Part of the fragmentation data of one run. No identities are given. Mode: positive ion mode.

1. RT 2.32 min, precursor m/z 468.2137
1) 388.2546 (999)
2) 133.0838 (400)
3) 371.2267 (340)
4) 358.9860 (217)
5) 211.1405 (201)
6) 405.4840 (200)
7) 107.0873 (185)
8) 131.0185 (166)
9) 198.1621 (166)
10) 448.2240 (166)
11) 83.0484 (164)
12) 116.0791 (164)
13) 159.1111 (154)
14) 160.1064 (149)
15) 382.1762 (144)
16) 261.1519 (140)
17) 99.0456 (134)
18) 341.2043 (132)

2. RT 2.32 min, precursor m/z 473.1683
1) 393.2101 (999)
2) 145.0981 (165)
3) 394.2229 (163)
4) 181.1080 (132)
5) 193.0942 (112)
6) 211.1329 (110)
7) 168.0901 (108)
8) 172.0973 (108)
9) 131.0829 (105)
10) 193.1261 (100)
11) 403.2976 (100)
12) 205.1214 (97)
13) 203.1768 (94)
14) 445.2170 (92)
15) 95.0465 (86)
16) 440.2540 (85)
17) 388.2567 (82)
18) 406.2083 (82)

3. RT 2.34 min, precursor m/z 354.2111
1) 303.1932 (999)
2) 326.2236 (794)
3) 133.1076 (737)
4) 112.0851 (728)
5) 321.1815 (688)
6) 101.0576 (671)
7) 178.0613 (663)
8) 204.1142 (663)
9) 319.1181 (655)
10) 239.1489 (573)
11) 309.2290 (548)
12) 325.2214 (540)
13) 248.1552 (516)
14) 336.1977 (467)
15) 181.0376 (458)
16) 338.0373 (434)
17) 310.1900 (393)
18) 352.1430 (385)

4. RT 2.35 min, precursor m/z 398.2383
1) 248.1481 (999)
2) 354.2081 (847)
3) 160.0960 (518)
4) 292.1729 (368)
5) 355.2211 (284)
6) 179.0535 (196)
7) 180.1016 (190)
8) 220.1714 (186)
9) 336.1956 (176)
10) 116.0740 (174)
11) 324.1963 (168)
12) 144.0910 (166)
13) 271.1402 (160)
14) 315.9945 (152)
15) 345.1664 (152)
16) 370.2451 (136)
17) 293.1810 (132)
18) 382.2112 (132)

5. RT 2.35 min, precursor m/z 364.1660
1) 364.1642 (999)
2) 305.1573 (561)
3) 219.0564 (155)
4) 150.0547 (142)
5) 98.9873 (134)
6) 342.1645 (120)
7) 246.9175 (106)
8) 320.2001 (105)
9) 307.1669 (102)
10) 362.1804 (67)
11) 111.0465 (36)
12) 361.1962 (36)

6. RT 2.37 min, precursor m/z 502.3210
1) 502.3228 (999)
2) 350.1481 (290)
3) 124.0743 (281)
4) 450.4868 (229)
5) 279.1699 (226)
6) 281.1351 (224)
7) 204.1293 (221)
8) 337.8114 (221)
9) 175.1111 (215)
10) 141.0878 (210)
11) 81.0318 (207)
12) 424.2314 (207)
13) 244.9228 (204)
14) 366.2327 (204)
15) 498.7715 (199)
16) 307.1830 (190)
17) 197.1314 (188)
18) 263.1670 (185)

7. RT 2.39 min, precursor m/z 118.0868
1) 118.0848 (999)
2) 118.0285 (177)

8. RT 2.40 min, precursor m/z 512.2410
1) 432.2762 (999)
2) 415.2605 (372)
3) 86.0937 (278)
4) 196.1143 (278)
5) 84.0810 (269)
6) 148.0592 (266)
7) 121.0996 (247)
8) 232.9800 (244)
9) 377.1999 (228)
10) 445.7510 (222)
11) 235.1337 (216)
12) 496.8493 (214)
13) 211.1304 (211)
14) 182.0725 (205)
15) 115.0525 (203)
16) 229.1494 (203)
17) 228.1013 (191)
18) 219.1526 (186)

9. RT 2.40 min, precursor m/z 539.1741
1) 460.3130 (999)
2) 437.2322 (920)
3) 159.0779 (766)
4) 419.7125 (664)
5) 536.3029 (630)
6) 193.1316 (619)
7) 97.0683 (602)
8) 171.1122 (573)
9) 183.1064 (562)
10) 535.8821 (562)
11) 527.2759 (534)
12) 169.0822 (528)
13) 95.0481 (522)
14) 211.1083 (522)
15) 420.2495 (517)
16) 226.1040 (511)
17) 234.9918 (500)
18) 512.2203 (500)

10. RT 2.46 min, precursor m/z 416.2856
1) 416.2861 (999)
2) 371.2271 (477)
3) 372.2302 (75)
4) 133.0868 (67)
5) 398.2377 (51)
6) 177.1120 (40)
7) 89.0597 (23)
8) 353.2273 (17)
9) 399.2281 (16)
10) 221.1385 (15)
11) 284.1787 (15)
12) 373.2303 (12)
13) 284.1340 (11)
14) 229.0905 (11)
15) 327.1983 (11)
16) 336.0326 (10)
17) 379.0491 (10)
18) 309.1910 (10)

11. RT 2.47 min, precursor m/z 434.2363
1) 434.2336 (999)
2) 228.1244 (289)
3) 120.0812 (215)
4) 347.8340 (170)
5) 284.1710 (147)
6) 408.2139 (130)
7) 195.1134 (128)
8) 217.0956 (118)
9) 259.2408 (118)
10) 269.1208 (111)
11) 125.1330 (101)
12) 224.1708 (101)
13) 84.0773 (99)
14) 196.1062 (96)
15) 413.2192 (84)
16) 166.0845 (80)
17) 374.1356 (77)
18) 432.2336 (77)

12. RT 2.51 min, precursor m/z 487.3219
1) 442.2617 (999)
2) 292.1752 (370)
3) 204.1244 (346)
4) 443.2708 (284)
5) 444.2604 (168)
6) 248.1516 (155)
7) 414.2662 (146)
8) 336.1996 (110)
9) 220.1547 (100)
10) 472.2707 (92)
11) 182.0815 (92)
12) 415.2788 (92)
13) 160.1202 (89)
14) 160.0937 (84)
15) 205.1210 (76)
16) 424.2584 (74)
17) 141.0537 (68)
18) 234.1381 (64)

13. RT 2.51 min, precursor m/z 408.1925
1) 408.1875 (999)
2) 242.1481 (437)
3) 230.1495 (427)
4) 382.2307 (378)
5) 86.1026 (372)
6) 288.2052 (313)
7) 276.8064 (292)
8) 229.1500 (286)
9) 285.1508 (286)
10) 353.1416 (286)
11) 349.1829 (281)
12) 322.9267 (265)
13) 106.0402 (211)
14) 387.2965 (173)
15) 347.7356 (140)
16) 347.1793 (124)

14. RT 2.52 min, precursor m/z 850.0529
1) 807.9982 (999)
2) 809.0038 (334)
3) 655.9702 (157)
4) 275.1081 (155)
5) 482.1613 (151)
6) 302.1895 (150)
7) 151.0801 (147)
8) 543.9525 (144)
9) 688.7062 (139)
10) 135.1168 (132)
11) 651.9719 (127)
12) 405.9197 (126)
13) 234.0840 (122)
14) 271.1585 (121)
15) 411.9298 (119)
16) 579.7482 (118)
17) 171.1099 (116)
18) 364.1544 (116)

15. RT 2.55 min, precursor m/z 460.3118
1) 460.3112 (999)
2) 415.2518 (385)
3) 133.0848 (78)
4) 177.1118 (67)
5) 416.2650 (47)
6) 442.2621 (41)
7) 132.0998 (32)
8) 417.2592 (27)
9) 355.0878 (21)
10) 195.1133 (18)
11) 362.1863 (17)
12) 379.1804 (17)
13) 458.2377 (17)
14) 89.0578 (16)
15) 186.9129 (16)
16) 353.2014 (16)
17) 366.0742 (16)
18) 243.0148 (15)

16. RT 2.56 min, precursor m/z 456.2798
1) 262.1625 (999)
2) 218.1422 (651)
3) 442.2643 (545)
4) 174.1114 (509)
5) 306.1938 (418)
6) 454.2157 (234)
7) 438.2676 (196)
8) 446.2403 (184)
9) 174.0844 (181)
10) 394.2347 (181)
11) 220.1558 (179)
12) 350.2231 (172)
13) 377.6723 (171)
14) 329.0849 (166)
15) 136.0690 (152)
16) 213.1182 (152)
17) 309.0899 (152)
18) 185.1255 (151)

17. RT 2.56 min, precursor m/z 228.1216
1) 228.1210 (999)
2) 211.0934 (182)
3) 198.1111 (177)
4) 182.9862 (171)
5) 181.9506 (164)
6) 186.9551 (153)
7) 188.0418 (52)

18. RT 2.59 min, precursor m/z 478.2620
1) 478.2607 (999)
2) 295.1816 (112)
3) 476.2965 (86)
4) 141.0666 (58)
5) 228.0466 (56)
6) 169.0973 (53)
7) 185.0632 (53)
8) 311.2056 (51)
9) 382.1953 (50)
10) 120.0828 (48)
11) 338.1919 (47)
12) 200.0528 (45)
13) 217.0939 (44)
14) 245.0804 (43)
15) 174.0801 (41)
16) 361.1655 (41)
17) 187.1026 (40)
18) 347.1553 (38)

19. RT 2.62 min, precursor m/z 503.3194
1) 486.2887 (999)
2) 248.1497 (337)
3) 487.2910 (290)
4) 292.1795 (240)
5) 204.1224 (216)
6) 336.2050 (130)
7) 220.1532 (108)
8) 468.2822 (92)
9) 441.2277 (68)
10) 316.1124 (66)
11) 380.2309 (65)
12) 434.2522 (59)
13) 459.2951 (54)
14) 249.1530 (54)
15) 246.0225 (53)
16) 500.2755 (53)
17) 447.2210 (50)
18) 116.8415 (49)

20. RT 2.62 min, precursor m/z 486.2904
1) 486.2919 (999)
2) 292.1772 (936)
3) 204.1232 (791)
4) 336.2015 (542)
5) 248.1488 (499)
6) 228.1215 (384)
7) 293.1747 (280)
8) 405.2510 (273)
9) 380.2348 (271)
10) 100.0758 (262)
11) 181.1072 (189)
12) 205.1294 (189)
13) 130.0707 (173)
14) 480.2526 (163)
15) 86.0969 (160)
16) 309.2069 (160)
17) 462.2571 (160)
18) 264.1836 (156)

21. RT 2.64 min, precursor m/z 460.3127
1) 443.2198 (999)
2) 460.3080 (746)
3) 397.2102 (584)
4) 191.0890 (518)
5) 147.0680 (420)
6) 443.2526 (361)
7) 177.1104 (309)
8) 256.1318 (277)
9) 229.1478 (234)
10) 421.1389 (220)
11) 452.7218 (218)
12) 226.1061 (197)
13) 437.9259 (197)
14) 106.0438 (195)
15) 439.2172 (195)
16) 235.1198 (190)
17) 369.2729 (188)
18) 183.1424 (185)

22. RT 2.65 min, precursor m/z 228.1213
1) 228.1186 (999)
2) 108.0766 (161)
3) 204.9637 (135)
4) 186.9568 (123)
5) 183.1042 (112)
6) 164.9699 (89)

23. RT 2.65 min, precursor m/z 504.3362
1) 504.3382 (999)
2) 459.2806 (257)
3) 133.0860 (92)
4) 177.1107 (71)
5) 460.2847 (61)
6) 484.2311 (25)
7) 486.3076 (25)
8) 89.0643 (23)
9) 371.2257 (22)
10) 465.1839 (22)
11) 230.1317 (21)
12) 475.9236 (21)
13) 415.2505 (19)
14) 182.0826 (18)
15) 486.2774 (18)
16) 320.0109 (18)
17) 204.1270 (18)
18) 288.1575 (18)

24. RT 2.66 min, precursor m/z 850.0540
1) 808.0022 (999)
2) 850.0579 (325)
3) 808.9893 (299)
4) 226.1209 (177)
5) 655.9816 (171)
6) 557.2540 (162)
7) 735.2145 (146)
8) 247.1311 (140)
9) 460.1495 (138)
10) 810.0389 (138)
11) 386.2070 (135)
12) 800.4173 (135)
13) 319.9478 (132)
14) 695.9863 (132)
15) 332.1476 (130)
16) 807.9327 (127)
17) 273.1493 (125)
18) 539.7504 (115)

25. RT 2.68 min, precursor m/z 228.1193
1) 170.1080 (999)
2) 107.0477 (803)
3) 157.1035 (762)
4) 104.9560 (196)

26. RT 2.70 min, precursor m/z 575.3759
1) 530.3170 (999)
2) 336.2017 (322)
3) 248.1473 (319)
4) 292.1743 (214)
5) 531.3182 (175)
6) 204.1213 (168)
7) 424.2614 (94)
8) 532.3190 (86)
9) 160.0970 (76)
10) 502.3261 (70)
11) 560.3233 (65)
12) 381.2335 (62)
13) 512.3098 (56)
14) 380.2267 (52)
15) 162.1036 (49)
16) 249.1472 (49)
17) 521.2698 (49)
18) 190.1002 (47)

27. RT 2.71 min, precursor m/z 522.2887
1) 522.2842 (999)
2) 517.0394 (419)
3) 520.2293 (419)
4) 480.9893 (405)
5) 446.2391 (360)
6) 129.1050 (340)
7) 519.2175 (337)
8) 396.1673 (331)
9) 307.0650 (289)
10) 516.0092 (286)
11) 271.1296 (283)
12) 86.0963 (272)
13) 314.1695 (269)
14) 153.0723 (258)
15) 519.3136 (258)
16) 145.0567 (249)
17) 464.6674 (249)
18) 334.0477 (246)

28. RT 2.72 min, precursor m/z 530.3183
1) 336.1992 (999)
2) 530.3147 (954)
3) 248.1492 (535)
4) 445.2463 (245)
5) 509.7020 (194)
6) 230.1163 (186)
7) 475.1601 (177)
8) 204.1167 (172)
9) 141.0914 (164)
10) 219.0511 (164)
11) 160.0951 (159)
12) 200.9985 (156)
13) 514.2720 (156)
14) 323.0222 (152)
15) 380.2289 (151)
16) 236.1746 (144)
17) 470.2759 (134)
18) 95.0585 (133)

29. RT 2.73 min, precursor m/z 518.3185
1) 518.3141 (999)
2) 187.0713 (183)
3) 103.0377 (176)
4) 513.2300 (174)
5) 86.0989 (165)
6) 218.1473 (152)
7) 159.0665 (146)
8) 516.3486 (146)
9) 473.2549 (142)
10) 285.1521 (139)
11) 263.1005 (130)
12) 361.1911 (127)
13) 282.0935 (124)
14) 286.1411 (124)
15) 356.8102 (120)
16) 498.2366 (120)
17) 121.0990 (117)
18) 186.1212 (117)

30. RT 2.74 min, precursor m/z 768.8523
1) 768.8480 (999)
2) 645.3262 (293)
3) 574.2912 (152)
4) 445.2463 (150)
5) 187.0694 (123)
6) 758.4102 (114)
7) 233.1636 (96)
8) 274.1039 (86)
9) 675.8173 (86)
10) 759.4182 (74)
11) 446.2527 (72)
12) 159.0755 (69)
13) 331.1214 (69)
14) 646.3170 (67)
15) 460.1640 (65)
16) 244.0991 (57)
17) 295.1022 (56)
18) 446.1441 (55)

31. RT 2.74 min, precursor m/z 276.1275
1) 276.1248 (999)
2) 196.1045 (203)
3) 242.1343 (203)
4) 229.0773 (147)
5) 234.0119 (133)
6) 230.1408 (105)
7) 243.0264 (52)

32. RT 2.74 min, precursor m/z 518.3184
1) 503.3040 (999)
2) 500.2973 (326)
3) 518.3115 (253)
4) 133.0845 (249)
5) 514.5684 (167)
6) 243.1460 (155)
7) 513.2412 (155)
8) 262.1666 (151)
9) 442.1809 (141)
10) 175.1010 (138)
11) 441.2909 (138)
12) 221.1487 (137)
13) 355.6748 (124)
14) 212.1026 (122)
15) 499.2704 (115)
16) 368.2138 (109)
17) 473.2633 (109)
18) 258.1567 (108)

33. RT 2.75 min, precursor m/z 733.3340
1) 733.3336 (999)
2) 645.3249 (310)
3) 242.0763 (248)
4) 185.0554 (183)
5) 646.3369 (150)
6) 445.2497 (133)
7) 574.2907 (117)
8) 575.2816 (114)
9) 260.0859 (112)
10) 187.0693 (97)
11) 227.0691 (86)
12) 359.1185 (86)
13) 579.4468 (80)
14) 203.0674 (70)
15) 561.1920 (67)
16) 389.1302 (65)
17) 724.3291 (63)
18) 433.2190 (62)

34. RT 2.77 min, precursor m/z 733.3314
1) 733.3293 (999)
2) 185.0545 (245)
3) 187.0668 (221)
4) 242.0760 (215)
5) 575.3000 (167)
6) 574.2994 (142)
7) 305.1601 (134)
8) 339.0944 (125)
9) 91.0515 (123)
10) 217.0972 (121)
11) 284.0941 (116)
12) 99.0500 (107)
13) 127.0476 (105)
14) 191.1027 (105)
15) 217.1737 (98)
16) 446.2656 (97)
17) 620.1845 (96)
18) 459.2347 (94)

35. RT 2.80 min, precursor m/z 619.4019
1) 574.3407 (999)
2) 575.3459 (297)
3) 336.2011 (189)
4) 248.1481 (147)
5) 604.3556 (139)
6) 292.1769 (127)
7) 540.0099 (116)
8) 424.2537 (107)
9) 380.2264 (92)
10) 546.3472 (72)
11) 278.1710 (66)
12) 574.4213 (63)
13) 616.9790 (61)
14) 619.3994 (60)
15) 605.3560 (59)
16) 267.9352 (53)
17) 294.1813 (52)
18) 412.9840 (51)

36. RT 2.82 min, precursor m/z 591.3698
1) 574.3492 (999)
2) 336.2086 (503)
3) 575.3613 (444)
4) 380.2256 (372)
5) 292.1693 (308)
6) 546.3548 (165)
7) 588.3129 (157)
8) 86.0981 (155)
9) 189.0842 (154)
10) 424.2461 (150)
11) 438.2891 (139)
12) 381.2280 (137)
13) 89.0640 (135)
14) 279.2069 (134)
15) 251.1012 (132)
16) 340.0176 (126)
17) 220.1187 (122)
18) 238.0478 (121)

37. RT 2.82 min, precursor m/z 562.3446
1) 562.3407 (999)
2) 133.0838 (158)
3) 555.0578 (129)
4) 517.2784 (108)
5) 525.2925 (102)
6) 103.0251 (90)
7) 103.0382 (80)
8) 305.8739 (74)
9) 383.7149 (73)
10) 560.3557 (72)
11) 452.7197 (71)
12) 211.1788 (70)
13) 226.1194 (70)
14) 230.1143 (68)
15) 276.1559 (67)
16) 415.2014 (67)
17) 555.2826 (67)
18) 129.1036 (65)

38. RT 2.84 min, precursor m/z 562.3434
1) 547.3349 (999)
2) 562.3485 (579)
3) 133.0854 (474)
4) 177.1116 (444)
5) 327.2010 (280)
6) 559.6334 (227)
7) 89.0588 (221)
8) 221.1367 (219)
9) 482.2646 (219)
10) 309.1668 (212)
11) 232.9403 (210)
12) 113.0578 (203)
13) 503.3017 (203)
14) 315.2213 (192)
15) 268.0859 (184)
16) 392.2811 (162)
17) 133.0639 (160)
18) 541.2246 (160)

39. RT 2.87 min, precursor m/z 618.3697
1) 618.3661 (999)
2) 336.2024 (527)
3) 248.1464 (438)
4) 292.1774 (430)
5) 380.2251 (392)
6) 424.2557 (266)
7) 468.2722 (180)
8) 591.3779 (146)
9) 160.1000 (138)
10) 204.1246 (130)
11) 333.9523 (114)
12) 337.2106 (103)
13) 396.2691 (103)
14) 557.3240 (85)
15) 132.1000 (85)
16) 284.9407 (83)
17) 458.3100 (82)
18) 308.2065 (81)

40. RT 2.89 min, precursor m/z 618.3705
1) 618.3721 (999)
2) 264.1867 (619)
3) 455.9847 (519)
4) 233.0893 (500)
5) 413.9730 (436)
6) 539.9982 (436)
7) 289.9419 (364)
8) 248.9174 (352)
9) 380.2233 (352)
10) 574.8138 (352)
11) 424.2927 (336)
12) 457.9992 (336)
13) 204.1171 (332)
14) 326.1713 (320)
15) 468.2806 (320)
16) 268.9972 (316)
17) 263.1245 (304)
18) 211.1421 (296)

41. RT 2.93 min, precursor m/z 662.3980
1) 424.2606 (999)
2) 292.1738 (876)
3) 336.1977 (757)
4) 248.1573 (484)
5) 380.2199 (481)
6) 654.3287 (457)
7) 468.2733 (443)
8) 221.0828 (351)
9) 256.1609 (348)
10) 622.0258 (341)
11) 558.9921 (337)
12) 130.1077 (334)
13) 160.0942 (320)
14) 237.1235 (320)
15) 589.2759 (320)
16) 397.2602 (314)
17) 199.1217 (300)
18) 618.3950 (297)

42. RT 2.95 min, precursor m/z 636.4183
1) 636.4158 (999)
2) 591.3522 (50)
3) 592.3619 (49)
4) 133.0896 (39)
5) 443.8312 (33)
6) 177.1103 (28)
7) 362.9724 (28)
8) 362.6636 (26)
9) 243.1409 (25)
10) 601.8347 (23)
11) 618.3697 (23)
12) 619.3588 (23)
13) 265.1165 (22)
14) 324.0944 (22)
15) 351.1956 (22)
16) 484.4079 (22)
17) 358.1756 (21)
18) 238.1582 (20)

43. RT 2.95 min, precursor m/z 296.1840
1) 89.0601 (999)
2) 133.1390 (335)
3) 133.0833 (292)
4) 207.8921 (198)
5) 279.1318 (168)
6) 275.2707 (163)
7) 170.0812 (147)
8) 257.2534 (135)
9) 177.1098 (133)

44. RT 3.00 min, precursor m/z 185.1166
1) 163.1203 (999)
2) 145.1073 (521)
3) 142.0903 (429)
4) 168.0954 (402)
5) 99.0626 (337)

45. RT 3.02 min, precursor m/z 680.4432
1) 680.4427 (999)
2) 133.0838 (99)
3) 635.3766 (54)
4) 173.1259 (50)
5) 261.1318 (49)
6) 510.6808 (48)
7) 173.0927 (47)
8) 662.4110 (47)
9) 335.1388 (43)
10) 674.6309 (43)
11) 175.1005 (42)
12) 459.2789 (41)
13) 555.3606 (39)
14) 177.1118 (38)
15) 677.0320 (37)
16) 645.4429 (36)
17) 486.9783 (34)
18) 309.1968 (33)

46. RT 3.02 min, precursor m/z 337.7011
1) 188.1058 (999)
2) 89.0571 (916)
3) 177.1122 (490)
4) 318.6973 (454)
5) 133.0861 (443)
6) 178.1166 (415)
7) 329.6738 (415)
8) 144.0780 (411)
9) 157.0830 (384)
10) 308.1857 (372)
11) 196.0883 (360)
12) 221.1325 (341)
13) 330.1947 (333)
14) 329.1965 (321)
15) 307.1298 (286)
16) 329.6980 (274)
17) 220.0951 (262)
18) 261.1497 (258)

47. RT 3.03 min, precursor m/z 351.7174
1) 335.1385 (999)
2) 145.0742 (779)
3) 283.1789 (669)
4) 281.0350 (661)
5) 95.0481 (629)
6) 176.1363 (629)
7) 143.1049 (606)
8) 145.1045 (551)
9) 295.1899 (496)
10) 336.1671 (472)
11) 292.1910 (425)
12) 197.0362 (417)
13) 270.0620 (417)
14) 228.1196 (283)

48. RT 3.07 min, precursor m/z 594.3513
1) 594.3515 (999)
2) 147.0458 (466)
3) 541.3044 (425)
4) 353.9697 (378)
5) 229.1207 (364)
6) 390.9178 (364)
7) 591.3600 (348)
8) 293.2221 (338)
9) 443.7715 (334)
10) 318.1760 (307)
11) 420.2433 (290)
12) 195.1137 (270)
13) 141.0557 (257)
14) 303.1973 (243)
15) 499.9821 (243)
16) 542.3137 (243)
17) 103.0192 (240)
18) 174.1275 (233)

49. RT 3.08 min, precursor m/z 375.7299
1) 292.1762 (999)
2) 225.9644 (686)
3) 231.1246 (674)
4) 167.1014 (639)
5) 336.2024 (633)
6) 308.2374 (603)
7) 266.1722 (573)
8) 340.2143 (567)
9) 191.1744 (473)
10) 274.1595 (455)
11) 354.2273 (431)
12) 186.1149 (414)
13) 275.0869 (384)
14) 254.9133 (367)
15) 324.0848 (367)
16) 246.1371 (325)
17) 263.1469 (319)
18) 280.0025 (301)

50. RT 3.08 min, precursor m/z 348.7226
1) 89.0609 (999)
2) 133.0867 (849)
3) 177.1125 (519)
4) 102.0678 (286)
5) 347.1738 (242)
6) 243.1555 (187)
7) 346.6844 (176)
8) 134.1102 (164)
9) 221.1389 (164)
10) 175.0933 (158)
11) 340.7086 (140)
12) 264.0154 (136)
13) 130.0791 (135)
14) 159.0974 (126)
15) 203.1280 (123)
16) 341.2131 (123)
17) 198.1294 (117)
18) 315.1490 (112)

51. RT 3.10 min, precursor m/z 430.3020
1) 413.2808 (999)
2) 430.3001 (964)
3) 414.2734 (520)
4) 239.1767 (420)
5) 191.1372 (407)
6) 133.0895 (401)
7) 226.1097 (348)
8) 89.0596 (326)
9) 249.1711 (326)
10) 401.7073 (288)
11) 132.0995 (269)
12) 186.1201 (257)
13) 103.0690 (238)
14) 343.1188 (238)
15) 207.1541 (232)
16) 356.2560 (232)
17) 413.3416 (232)
18) 428.2545 (232)

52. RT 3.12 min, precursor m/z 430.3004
1) 413.2787 (999)
2) 228.1230 (397)
3) 115.0740 (357)
4) 205.1085 (339)
5) 408.7333 (310)
6) 133.0846 (274)
7) 414.2740 (274)
8) 157.9811 (267)
9) 161.1182 (263)
10) 269.1480 (260)
11) 430.3001 (256)
12) 420.2774 (238)
13) 203.1184 (231)
14) 191.1254 (209)
15) 279.0718 (209)
16) 118.0957 (202)
17) 204.1197 (177)
18) 129.0907 (159)

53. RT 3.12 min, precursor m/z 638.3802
1) 147.0481 (999)
2) 586.3336 (746)
3) 191.0741 (709)
4) 585.3289 (700)
5) 523.7617 (354)
6) 626.4930 (339)
7) 86.0938 (318)
8) 279.1231 (315)
9) 579.3519 (312)
10) 619.3559 (302)
11) 299.1920 (263)
12) 455.2272 (263)
13) 117.0933 (257)
14) 274.1096 (254)
15) 586.4713 (248)
16) 352.1537 (244)
17) 407.1656 (238)
18) 372.0342 (226)

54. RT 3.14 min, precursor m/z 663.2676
1) 120.0791 (999)
2) 253.1285 (480)
3) 382.1700 (377)
4) 611.2465 (339)
5) 121.0855 (296)
6) 659.1842 (290)
7) 663.2767 (290)
8) 497.1993 (266)
9) 353.1593 (253)
10) 195.0812 (240)
11) 498.2074 (238)
12) 193.1246 (236)
13) 576.2553 (223)
14) 654.7468 (223)
15) 447.1601 (219)
16) 572.2404 (217)
17) 654.2825 (217)
18) 256.1155 (210)

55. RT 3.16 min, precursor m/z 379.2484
1) 177.1106 (999)
2) 221.1351 (517)
3) 313.1841 (413)
4) 362.7377 (344)
5) 373.2087 (300)
6) 362.2321 (292)
7) 306.1526 (266)
8) 276.1488 (257)
9) 355.2073 (243)
10) 133.1009 (234)
11) 254.1463 (234)
12) 171.1080 (205)
13) 194.0464 (205)
14) 365.2295 (205)
15) 103.0356 (199)
16) 103.0714 (199)
17) 262.0694 (199)
18) 191.0823 (193)

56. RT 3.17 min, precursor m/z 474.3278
1) 474.3280 (999)
2) 457.3042 (733)
3) 133.0877 (301)
4) 442.2303 (301)
5) 457.2549 (279)
6) 327.2003 (249)
7) 147.1077 (247)
8) 263.0238 (242)
9) 423.7736 (239)
10) 436.3026 (239)
11) 321.1134 (229)
12) 441.7419 (224)
13) 103.0743 (222)
14) 303.1512 (217)
15) 441.2673 (212)
16) 291.1570 (207)
17) 268.0534 (192)
18) 203.0464 (189)

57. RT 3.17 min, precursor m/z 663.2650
1) 120.0816 (999)
2) 622.0264 (696)
3) 253.0837 (382)
4) 187.1087 (378)
5) 286.1728 (378)
6) 253.1100 (359)
7) 86.0957 (340)
8) 102.0519 (340)
9) 263.1393 (333)
10) 614.3374 (326)
11) 499.2419 (322)
12) 316.1091 (310)
13) 195.0787 (307)
14) 660.3565 (299)
15) 607.1746 (296)
16) 227.0661 (284)
17) 162.0525 (273)
18) 248.0222 (273)

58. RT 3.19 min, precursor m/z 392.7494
1) 133.0878 (999)
2) 89.0595 (976)
3) 177.1121 (705)
4) 384.2319 (661)
5) 175.0997 (577)
6) 384.7385 (425)
7) 221.1345 (287)
8) 134.0865 (275)
9) 195.1202 (251)
10) 254.1409 (226)
11) 391.1964 (220)
12) 155.0922 (218)
13) 273.9875 (207)
14) 149.0256 (186)
15) 243.1492 (182)
16) 130.0842 (165)
17) 362.1436 (158)
18) 351.1993 (156)

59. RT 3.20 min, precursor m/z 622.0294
1) 622.0278 (999)
2) 620.4175 (68)
3) 210.1594 (51)
4) 413.9769 (44)
5) 226.2267 (42)
6) 287.9478 (42)
7) 289.9421 (41)
8) 606.3706 (39)
9) 619.1396 (38)
10) 226.9798 (33)
11) 476.0037 (33)
12) 539.9882 (32)
13) 620.3389 (31)
14) 455.9899 (31)
15) 116.0724 (31)
16) 320.0570 (31)
17) 118.0891 (29)
18) 395.9437 (28)

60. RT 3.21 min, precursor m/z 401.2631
1) 383.2608 (999)
2) 133.0851 (818)
3) 103.0735 (410)
4) 166.0830 (385)
5) 384.2763 (360)
6) 177.1337 (315)
7) 89.0519 (307)
8) 177.1088 (307)
9) 385.2336 (284)
10) 294.0987 (282)
11) 221.1364 (274)
12) 228.1203 (259)
13) 384.2288 (242)
14) 279.1175 (234)
15) 395.7461 (229)
16) 166.1151 (224)
17) 131.0676 (219)
18) 325.2166 (216)

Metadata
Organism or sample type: Homo sapiens
Mass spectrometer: maXis
Preparation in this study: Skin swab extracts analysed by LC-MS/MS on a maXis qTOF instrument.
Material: skin swab extract
Project: skin swabs
MassIVE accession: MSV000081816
